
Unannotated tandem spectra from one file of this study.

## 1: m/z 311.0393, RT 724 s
311.0393:8; 158.0412:100; 141.0145:47
